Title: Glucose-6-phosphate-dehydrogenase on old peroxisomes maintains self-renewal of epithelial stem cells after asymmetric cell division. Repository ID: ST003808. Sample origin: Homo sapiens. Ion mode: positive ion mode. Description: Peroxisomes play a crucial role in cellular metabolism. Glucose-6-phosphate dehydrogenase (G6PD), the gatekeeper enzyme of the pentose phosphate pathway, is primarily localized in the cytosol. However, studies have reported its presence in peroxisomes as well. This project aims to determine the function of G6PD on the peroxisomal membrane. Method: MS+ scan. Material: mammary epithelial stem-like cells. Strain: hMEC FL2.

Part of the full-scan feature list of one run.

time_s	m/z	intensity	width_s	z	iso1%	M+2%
43	608.300	5.0e4	14	-	-	-
43	477.300	3.7e4	8	-	-	-
43	565.300	2.9e4	12	-	-	-
49	564.300	2.5e4	10	-	-	-
81	452.300	9.5e4	8	1	17	-
138	420.100	8.5e3	14	-	-	-
144	422.100	5.1e3	14	-	-	-
169	528.300	2.7e4	30	-	-	-
173	530.400	1.6e5	20	1	15	-
175	529.300	3.5e5	22	-	-	-
179	487.300	9.0e4	35	1	51	9
181	551.400	6.9e3	16	-	-	-
210	404.100	7.8e3	14	-	-	-
212	530.300	2.0e4	20	-	-	-
216	487.300	1.4e4	41	-	-	-
248	550.300	5.5e3	16	-	-	-
252	530.300	8.4e3	37	-	-	-
262	404.100	8.4e3	16	-	-	-
299	404.100	9.0e3	43	-	-	-
301	529.300	1.0e4	14	-	-	-
301	445.300	8.3e3	8	-	-	-
380	418.300	8.0e3	18	-	-	-
417	408.100	8.1e3	20	-	-	-
447	403.100	7.7e3	22	-	-	-
464	548.300	1.1e4	14	-	-	-
484	403.100	7.1e3	14	-	-	-
553	425.300	1.1e4	35	-	-	-
580	548.300	6.2e3	18	-	-	-
771	680.400	3.5e5	16	-	-	-
771	663.400	3.9e4	14	-	-	-
793	552.400	2.9e4	14	-	-	-
822	680.400	1.2e4	12	-	-	-
960	680.400	8.3e3	20	-	-	-
962	403.100	7.2e3	14	-	-	-
995	647.400	1.9e4	18	-	-	-
1019	680.400	5.9e3	18	-	-	-
1027	815.700	4.5e4	33	-	-	-
1090	403.100	7.4e3	20	-	-	-
1102	680.400	6.4e3	12	-	-	-
1111	401.100	5.7e3	24	-	-	-
